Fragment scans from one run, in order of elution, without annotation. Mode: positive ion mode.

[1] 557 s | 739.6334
739.6291 100
680.6142 54
681.6202 12
680.6479 8
704.5656 5
59.0626 4
581.5499 3
442.3912 3
681.6509 2
522.4570 2
681.5711 2
440.3660 1
722.5691 1
679.5994 1

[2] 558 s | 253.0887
195.0370 100
116.9688 75
59.0639 47
253.0899 9
134.9787 5
152.9892 3
114.9520 3
88.9386 3

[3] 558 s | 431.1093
237.0835 100
195.0359 59
431.1097 14
116.9691 14
134.9793 3

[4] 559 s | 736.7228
736.7249 100
439.3784 53
437.3606 39
463.3810 36
575.5020 34
519.4351 32
491.4047 24
547.4674 23
465.3919 21
701.5646 13
59.0629 12
701.5913 12
603.5346 11
449.2889 9
493.4242 8
719.6116 8
431.2892 7
718.7034 7

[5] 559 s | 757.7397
757.7365 100
675.5861 41
100.1132 23
697.5822 19
338.2460 7
337.2411 5
184.0727 2
83.0874 1
355.2460 1
356.2576 1
337.2625 1
397.2844 1
357.2737 1
675.6461 1

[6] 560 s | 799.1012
411.0461 100
217.0177 57
605.0696 34
799.0993 18
587.0649 4
393.0334 3

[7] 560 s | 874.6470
680.6187 100
874.6464 95
217.0178 49

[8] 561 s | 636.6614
636.6591 100
618.6509 35
268.2997 26
368.3882 9
286.3118 4
282.3154 2
634.5590 1
634.6097 1
267.2722 1

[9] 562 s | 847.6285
195.0365 100
847.6377 66
680.6180 16
789.6044 6
184.0742 4
116.9691 4
787.5674 3
787.6039 2
430.3748 2
429.3708 2
59.0634 2
431.3797 2

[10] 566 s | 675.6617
640.6265 100
360.3519 16
675.6622 7

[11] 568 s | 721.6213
721.6208 100
59.0630 10
580.5446 1
451.2184 1

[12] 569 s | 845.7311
429.3712 100
787.5980 22
681.6185 12
184.0733 8
782.7287 7
828.7321 4
195.0369 4
487.4259 3
787.6608 3
165.0886 2
827.6987 2
810.7490 2

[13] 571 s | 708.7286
708.7292 100
369.3531 27
59.0625 13
411.3728 10
411.3588 9
593.5217 8
370.3467 7
648.5621 7
673.5713 6
673.6261 6
635.4241 6
295.2355 5
650.6647 4
217.1937 3
367.3470 3
135.1227 3
277.2145 2
60.0774 1

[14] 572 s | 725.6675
725.6620 100
59.0635 11
542.4907 5
666.4725 2
666.4964 2
552.5010 1
454.4067 1
707.7012 1
286.2415 1
469.3735 1
466.4001 1
335.1348 1

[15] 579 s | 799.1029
411.0456 100
217.0183 56
605.0746 32
799.1060 15
587.0526 4
393.0356 3

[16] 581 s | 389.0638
195.0360 100
116.9683 25
371.0530 19
389.0648 7
134.9786 4

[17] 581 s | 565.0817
371.0533 100
195.0357 29
329.0064 12
565.0823 10
310.9958 5
268.9510 3
295.0015 3
116.9674 3

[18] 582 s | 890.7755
591.4957 100
545.4530 86
603.5325 46
873.7025 31
571.4717 27
617.5112 26
575.5035 21
577.5157 18
595.4686 15
599.4995 13
645.4884 13
593.5102 11
569.4447 10
593.4497 10
589.4796 8
623.4952 8
569.4624 8
647.5043 7

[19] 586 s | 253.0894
195.0371 100
116.9689 74
59.0636 44
253.0910 9
134.9794 7
114.9546 3
152.9887 3

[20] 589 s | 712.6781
677.6406 100
712.6766 16
411.3833 12
341.3045 9
695.6495 2

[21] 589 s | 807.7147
807.7130 100
59.0631 13
184.0723 2
509.4559 1
624.5038 1
747.5193 1
748.5068 1
805.1271 1
624.5583 1

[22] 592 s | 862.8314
575.5011 100
603.5319 63
862.8200 17
577.5176 10
845.7158 8
549.4844 6
547.4722 5
589.4806 4
563.4570 3
601.5196 2
565.4801 2

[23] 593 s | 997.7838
429.3698 100
997.7822 30
445.3655 7
195.0350 6
184.0712 5
430.3710 4
761.5900 4
915.7040 3
899.6951 3
939.6683 3
445.3808 3
577.5317 3
446.3631 2

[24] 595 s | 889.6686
602.5178 100
889.6627 96
601.5157 41
576.5077 10
604.5365 7
575.4976 7
872.7456 7
574.4903 6
603.5307 4
573.4879 4
578.5174 3
577.5171 3
600.5066 2
872.7057 2
592.4966 2

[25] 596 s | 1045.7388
1045.7308 100
195.0359 87
851.6952 19
950.7137 12
900.6826 9
823.6830 8
924.6846 6
116.9666 6
899.6989 3
862.7776 3
823.6489 3
850.6864 3
824.6440 3

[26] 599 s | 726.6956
691.6564 100
726.6941 13
425.3977 12
341.3030 11
709.6686 2

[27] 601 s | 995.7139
195.0354 100
650.5190 58
649.5144 31
885.6666 12
648.5048 11
978.7563 10
849.6799 6
696.4931 5
116.9671 4
850.7039 4
695.4910 3
935.7023 3
647.4858 3
875.6882 3
311.2331 2
935.6294 2
647.5153 2

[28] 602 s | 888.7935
577.5162 100
871.7307 19
575.5016 9
601.5159 7
615.4943 4
603.5303 3
589.4803 3

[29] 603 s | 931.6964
849.6870 100
931.6968 39
926.7184 6

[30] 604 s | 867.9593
579.5261 100
578.5221 92
580.5457 87
580.5282 76
575.5024 70
564.7883 70
850.7338 62
563.7818 51
863.7005 47
785.6755 45
565.8000 44
552.4929 44
611.8769 43
809.5965 38
612.9048 33
551.4956 31
850.7838 31
612.8699 26

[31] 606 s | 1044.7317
850.6912 100
1044.7200 44
901.7205 33
902.7171 11
849.6985 9
949.6334 8
876.6892 5
875.7068 4
876.7140 3
871.7402 3
871.7922 3
217.0205 3
1000.7094 2
623.4987 2
959.6935 2
925.7047 2
877.7062 2
195.0274 2

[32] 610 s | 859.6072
562.4891 100
600.5053 71
561.4855 57
842.7263 55
602.5203 40
564.5031 33
599.5003 31
560.4724 30
574.4885 22
563.4995 18
559.4687 17
601.5176 16
588.5048 16
586.4886 15
573.4855 10
824.7138 8
587.5024 7
585.4843 7

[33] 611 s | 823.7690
550.4794 100
549.4767 91
524.4699 87
577.5090 79
578.5120 74
525.4781 72
523.4632 64
526.4775 53
548.4736 48
551.4922 39
576.5072 36
552.4967 34
522.4595 29
580.5258 13
579.5233 13
547.4701 12
521.4550 10
606.5408 9

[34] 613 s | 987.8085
987.8104 100
927.6911 39
928.6884 7
59.0631 5
902.7217 5
195.0371 3
855.7565 2
902.7510 2
929.7396 1
928.7286 1
196.0394 1
549.4866 1
877.7249 1
825.6918 1
575.5124 1
573.4718 1
929.7748 1

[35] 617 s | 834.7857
575.5015 100
561.4860 95
537.4866 91
535.4708 75
563.5019 56
549.4866 40
589.5175 27
547.4714 14
577.5174 9
817.7277 6
603.5319 6
591.5305 3
263.2372 3

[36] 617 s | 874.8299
577.5067 100
576.5034 97
601.5079 92
857.7458 86
600.5045 81
575.4963 75
574.4893 44
603.5232 33
579.5233 30
578.5201 29
599.5007 28
602.5204 28
573.4853 15
839.7345 13
871.9607 7
263.2358 6
264.2404 4
261.2216 4

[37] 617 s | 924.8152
907.7678 100
578.5215 95
579.5252 86
627.5307 82
625.5129 63
577.5140 58
651.5220 44
599.5007 39
603.5265 39
601.5149 34
650.5198 30
576.5045 30
624.5070 29
605.5395 22
602.5201 22
604.5356 20
626.5209 15
623.4998 14

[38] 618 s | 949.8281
602.5201 100
932.7742 87
650.5209 69
604.5367 68
601.5169 61
652.5353 45
603.5330 37
649.5174 32
651.5325 19
628.5361 17
626.5197 10
676.5377 9
627.5328 9
576.5025 8
339.2887 8
313.2539 7
867.7310 6
630.5539 6

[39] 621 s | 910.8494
892.8420 100
589.5160 79
893.7542 53
828.7062 40
591.5319 39
611.5007 38
563.5018 32
623.5030 30
577.5160 26
630.6167 23
637.5181 21
613.5150 20
612.6036 17
625.5192 17
565.5166 14
651.5331 12
262.2530 8
264.2697 8

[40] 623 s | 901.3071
901.3132 100
601.5087 60
603.5239 49
602.5194 46
578.5184 44
579.5199 41
596.8555 39
883.7599 39
600.5050 34
597.8622 23
612.8845 22
627.5252 21
577.5147 18
604.5359 17
626.5204 16
605.5389 14
599.4949 13
884.7687 13

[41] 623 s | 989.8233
989.8200 100
929.7035 53
930.7099 10
904.7415 7
59.0637 5
575.5101 2
549.4908 2
827.7015 2
931.7686 1

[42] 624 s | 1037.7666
1037.7546 100
195.0365 45
879.7409 38
955.7686 9
116.9689 3
903.7177 3
855.7258 3
853.7258 3
854.7329 2
827.7121 2
979.7704 2
849.7780 2
875.7752 1

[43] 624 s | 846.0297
547.4677 100
601.5132 86
549.4792 85
575.4906 69
573.5016 46
827.6942 45
828.8013 39
788.6233 30
787.5895 30
787.6499 26
573.4794 25
787.6049 25
571.4521 22
574.4888 20
828.7499 20
827.7294 17
575.5117 16
577.5222 15

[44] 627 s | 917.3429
612.8815 100
917.3376 82
613.8883 76
611.8774 20
614.8939 13
610.8915 3
914.3936 3

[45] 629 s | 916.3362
916.3348 100
611.8775 92
612.8841 86
613.8900 44
610.8715 12
614.8925 6
59.0635 3

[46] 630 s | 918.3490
613.8884 100
918.3452 74
612.8839 29
614.8965 28
611.8909 4
915.3963 3
615.8956 2

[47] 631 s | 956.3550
956.3521 100
59.0634 6
100.1130 2
576.5140 1
575.4958 1
762.5833 1
602.5233 1
601.5165 1
653.5546 1

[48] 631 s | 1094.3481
195.0359 100
1094.3407 99
237.0824 12
196.0397 5
116.9673 4

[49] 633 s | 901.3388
601.5165 100
603.5320 73
602.5211 57
604.5360 43
884.7744 19
599.5012 18
883.7712 13
600.5051 12
627.5327 9
577.5175 9
628.5361 7
578.5196 5
605.5460 5
339.2890 4
606.5510 3
866.7596 3
263.2378 3
265.2534 3

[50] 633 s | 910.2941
910.2941 100
606.8486 18
607.8499 15
605.8381 14
608.8581 14
609.8646 11
610.8701 7
601.5156 7
604.5357 6
602.5172 6
612.8856 6
603.5322 6
611.8705 5
608.5720 3
599.5040 1
600.4975 1
627.5221 1
607.5518 1

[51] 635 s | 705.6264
705.6334 100
369.3531 45
59.0637 30
184.0742 7
161.1341 5
59.0792 5
285.2602 4
243.2105 2
245.2231 2
241.1997 2
149.1345 1

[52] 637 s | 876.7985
577.5134 100
603.5287 91
876.7929 50
859.7692 24
575.5003 18
605.5354 12
579.2755 10
579.0900 10
265.2520 10
578.5283 9
605.1428 8
873.9850 8
579.5222 8
578.8839 7
339.2892 6
239.2370 4
313.2735 4
601.5999 4

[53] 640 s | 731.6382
731.6360 100
59.0631 23
184.0742 11
672.5801 3
649.5712 3
729.3233 2
649.5352 2
369.3548 1

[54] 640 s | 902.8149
603.5298 100
902.8081 60
601.5150 52
605.5444 47
885.7847 25
629.5471 18
577.5160 10
575.5009 7
265.2525 5
899.9136 5
339.2889 4
867.7731 4
605.1415 3
263.2369 3

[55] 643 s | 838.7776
838.7783 100
565.5164 66
551.5007 34
537.4816 14
579.5371 13
369.3486 5
593.5450 3

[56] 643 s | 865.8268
592.5355 100
566.5199 94
578.5192 87
565.5164 52
591.5314 47
577.5161 40
564.5029 20
606.5518 12
563.5007 11
580.5379 7
605.5427 5
552.5078 5
848.7789 3
551.4997 3
579.5268 3

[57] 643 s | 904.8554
605.5389 100
604.5349 83
603.5259 53
607.5548 29
602.5181 25
606.5511 23
887.7879 14
631.5571 9
575.4981 7
601.5134 7
630.5515 3
579.5219 2
577.5076 2
578.5157 2

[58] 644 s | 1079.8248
195.0363 100
1079.8108 90
907.7673 13
184.0754 4
116.9688 4

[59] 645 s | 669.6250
371.3586 100
370.3543 79
669.6238 59
372.3612 45
369.3501 22
161.1321 2
162.1369 2
147.1171 2
244.2139 2

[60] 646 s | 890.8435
591.5319 100
603.5324 61
617.5483 19
577.5168 15
589.5161 14
605.5471 8
593.5470 8
873.7824 5

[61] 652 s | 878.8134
605.5452 100
577.5141 95
579.5292 93
878.8080 76
861.7841 6
551.5006 6
875.9861 5
578.5212 4
265.2525 4
607.5591 3
239.2368 2

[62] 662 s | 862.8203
589.5527 100
862.8145 94
563.5372 84
565.5531 31
845.7924 17
577.5165 17
575.5012 8
561.5217 6
591.5687 6
603.5322 6

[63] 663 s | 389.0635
195.0364 100
116.9691 27
371.0539 18
389.0644 6
134.9785 4

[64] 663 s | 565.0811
371.0536 100
195.0363 24
329.0081 14
565.0845 12
310.9993 5
353.0448 4
268.9491 3
116.9701 2

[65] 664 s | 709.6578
709.6594 100
59.0636 46
579.5417 2
410.3721 2

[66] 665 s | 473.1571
237.0838 100
195.0363 67
116.9676 14
473.1567 14
279.0935 11
134.9800 2

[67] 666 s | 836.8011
563.5360 100
836.7982 73
537.5214 58
551.5000 52
579.5262 45
577.5224 19
819.7609 14
549.4911 8
777.5865 5
716.4655 4
819.7302 4
240.2736 4
184.0730 4
819.7876 3
565.5303 3
369.3533 3
675.5705 3
591.5799 3

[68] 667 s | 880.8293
880.8260 100
579.5316 94
607.5626 52

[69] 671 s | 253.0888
195.0361 100
116.9687 66
59.0633 41
253.0893 11
134.9790 7
88.9375 3
152.9893 2
114.9531 2

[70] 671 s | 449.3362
449.3354 100
59.0632 81
195.0383 23
217.0162 16
116.9698 9
197.0465 9
253.0817 8
237.0808 8
391.2682 3

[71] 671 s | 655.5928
655.5865 100
370.3578 86
59.0637 72
638.3169 28
369.3547 28
535.8812 13
638.3923 11
638.6116 7
237.0863 7
195.0349 4

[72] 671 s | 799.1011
411.0440 100
217.0177 53
605.0724 36
799.0970 20
393.0355 4

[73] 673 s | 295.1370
237.0827 100
195.0365 87
116.9688 49
134.9791 5
152.9893 3
295.1338 3

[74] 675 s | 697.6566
398.3833 100
697.6512 66
397.3781 59
582.5366 24
59.0624 16
580.5184 7
147.1160 5
398.4171 4
230.2003 2
680.6259 2

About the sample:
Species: Homo sapiens
Study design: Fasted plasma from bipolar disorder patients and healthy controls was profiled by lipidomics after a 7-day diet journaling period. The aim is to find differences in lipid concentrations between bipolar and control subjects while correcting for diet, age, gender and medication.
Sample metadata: method: positive mode QTOF; material: fasted plasma; clinical group: healthy control
Title: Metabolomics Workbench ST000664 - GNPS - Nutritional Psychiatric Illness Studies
